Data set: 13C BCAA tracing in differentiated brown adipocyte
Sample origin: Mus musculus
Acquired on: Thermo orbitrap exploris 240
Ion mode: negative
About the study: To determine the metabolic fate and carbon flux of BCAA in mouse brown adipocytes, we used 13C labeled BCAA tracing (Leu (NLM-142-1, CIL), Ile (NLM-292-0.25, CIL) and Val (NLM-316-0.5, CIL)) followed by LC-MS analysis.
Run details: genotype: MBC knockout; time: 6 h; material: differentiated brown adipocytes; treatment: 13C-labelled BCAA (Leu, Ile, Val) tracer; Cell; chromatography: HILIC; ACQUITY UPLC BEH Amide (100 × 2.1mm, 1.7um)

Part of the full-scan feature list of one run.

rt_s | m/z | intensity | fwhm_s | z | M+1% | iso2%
130 | 301.0000 | 8.5e4 | 15 | - | - | -
130 | 202.0646 | 7.8e4 | 21 | - | - | -
130 | 220.0463 | 7.7e4 | 15 | - | - | -
130 | 345.0911 | 7.3e4 | 21 | - | - | -
130 | 375.8938 | 6.7e4 | 16 | - | - | -
130 | 85.9996 | 6.6e4 | 26 | - | - | -
130 | 213.1859 | 6.5e4 | 17 | - | - | -
130 | 194.0751 | 6.2e4 | 8 | - | - | -
131 | 157.1234 | 3.5e5 | 24 | - | - | -
131 | 310.9023 | 3.3e5 | 24 | - | - | -
131 | 234.9215 | 2.0e5 | 21 | - | - | -
131 | 268.9792 | 1.2e5 | 17 | - | - | -
131 | 338.9639 | 1.2e5 | 11 | - | - | -
131 | 294.1197 | 1.2e5 | 14 | - | - | -
131 | 227.1289 | 1.2e5 | 20 | - | - | -
131 | 151.0526 | 1.0e5 | 10 | - | - | -
131 | 163.0612 | 8.6e4 | 23 | - | - | -
131 | 156.9442 | 8.6e4 | 18 | - | - | -
131 | 155.0715 | 7.2e4 | 24 | - | - | -
131 | 294.9429 | 6.9e4 | 14 | - | - | -
131 | 311.9018 | 6.9e4 | 18 | - | - | -
131 | 118.9926 | 6.7e4 | 32 | - | - | -
132 | 151.0644 | 3.7e5 | 5 | 1 | 16 | -
132 | 163.0401 | 3.1e5 | 13 | - | - | -
132 | 214.0489 | 2.1e5 | 6 | - | - | -
132 | 171.1391 | 2.1e5 | 20 | - | - | -
132 | 238.0934 | 1.8e5 | 12 | - | - | -
132 | 287.9945 | 1.6e5 | 25 | - | - | -
132 | 173.0819 | 1.4e5 | 24 | - | - | -
132 | 103.0401 | 1.2e5 | 19 | - | - | -
132 | 169.0274 | 9.6e4 | 5 | - | - | -
132 | 278.9976 | 6.3e4 | 7 | - | - | -
133 | 215.0143 | 6.7e5 | 15 | - | - | -
133 | 145.0871 | 1.6e5 | 31 | - | - | -
133 | 195.0140 | 1.1e5 | 15 | - | - | -
133 | 332.0593 | 9.1e4 | 9 | - | - | -
133 | 225.0153 | 8.2e4 | 32 | - | - | -
133 | 208.9346 | 8.1e4 | 10 | - | - | -
133 | 199.0379 | 7.8e4 | 7 | - | - | -
133 | 136.0405 | 6.9e4 | 25 | - | - | -
133 | 143.1078 | 6.7e4 | 13 | - | - | -
134 | 156.9908 | 4.5e5 | 50 | - | - | -
134 | 171.0007 | 4.1e5 | 8 | - | - | -
134 | 170.9918 | 3.2e5 | 4 | - | - | -
134 | 151.0663 | 2.1e5 | 17 | - | - | -
134 | 327.1300 | 1.7e5 | 15 | - | - | -
134 | 180.0303 | 1.1e5 | 24 | - | - | -
134 | 303.0854 | 8.2e4 | 7 | - | - | -
134 | 271.0592 | 2.1e5 | 13 | - | - | -
134 | 118.9696 | 1.0e5 | 18 | - | - | -
134 | 282.0865 | 8.5e4 | 11 | - | - | -
134 | 238.0107 | 6.2e4 | 35 | - | - | -
135 | 202.0729 | 5.6e5 | 8 | - | - | -
135 | 171.9966 | 4.5e5 | 8 | - | - | -
135 | 96.9600 | 1.8e5 | 8 | - | - | -
135 | 264.0476 | 1.2e5 | 12 | - | - | -
135 | 230.9526 | 8.3e4 | 8 | - | - | -
135 | 309.0707 | 7.9e4 | 13 | - | - | -
135 | 268.9742 | 7.4e4 | 6 | - | - | -
135 | 195.0876 | 7.0e4 | 7 | - | - | -
135 | 335.0034 | 6.8e4 | 8 | - | - | -
135 | 112.0517 | 6.2e4 | 22 | - | - | -
136 | 253.0001 | 6.6e5 | 8 | - | - | -
136 | 306.1309 | 4.2e5 | 13 | 1 | 13 | -
136 | 228.9555 | 3.3e5 | 7 | - | - | -
136 | 116.9725 | 2.8e5 | 20 | - | - | -
136 | 364.9827 | 1.8e5 | 6 | - | - | -
136 | 96.0091 | 7.3e4 | 31 | - | - | -
137 | 287.0887 | 9.2e5 | 13 | 1 | 14 | -
137 | 255.9746 | 9.1e5 | 8 | - | - | -
137 | 295.1036 | 3.0e5 | 14 | 1 | 13 | -
137 | 271.9487 | 1.5e5 | 8 | - | - | -
137 | 245.1144 | 1.2e5 | 16 | - | - | -
137 | 357.0824 | 1.1e5 | 18 | - | - | -
138 | 191.0133 | 6.2e5 | 11 | 1 | 7 | -
138 | 265.0413 | 3.1e5 | 13 | - | - | -
138 | 202.0868 | 2.3e5 | 24 | - | - | -
138 | 171.0032 | 1.6e5 | 7 | - | - | -
138 | 151.0581 | 1.6e5 | 16 | - | - | -
138 | 340.9517 | 1.5e5 | 8 | - | - | -
138 | 170.9892 | 1.4e5 | 7 | - | - | -
138 | 198.9804 | 9.2e4 | 8 | - | - | -
138 | 186.0773 | 8.7e4 | 68 | - | - | -
138 | 351.2205 | 7.5e4 | 21 | - | - | -
139 | 263.0442 | 9.8e5 | 13 | - | - | -
139 | 163.0401 | 2.6e5 | 17 | - | - | -
139 | 273.0563 | 8.1e4 | 12 | - | - | -
139 | 303.1034 | 6.7e4 | 15 | - | - | -
140 | 235.0824 | 4.4e5 | 15 | 1 | 10 | -
140 | 261.0382 | 2.6e5 | 21 | - | - | -
140 | 298.0782 | 1.9e5 | 13 | - | - | -
140 | 316.0360 | 7.9e4 | 23 | - | - | -
140 | 143.9915 | 2.9e5 | 21 | - | - | -
140 | 301.1062 | 2.0e5 | 16 | - | - | -
140 | 113.9914 | 1.6e5 | 10 | - | - | -
140 | 166.0146 | 1.3e5 | 43 | - | - | -
141 | 87.0451 | 2.4e5 | 4 | - | - | -
141 | 328.1253 | 2.1e5 | 13 | - | - | -
141 | 107.0503 | 1.5e5 | 35 | - | - | -
141 | 212.0412 | 1.4e5 | 9 | - | - | -
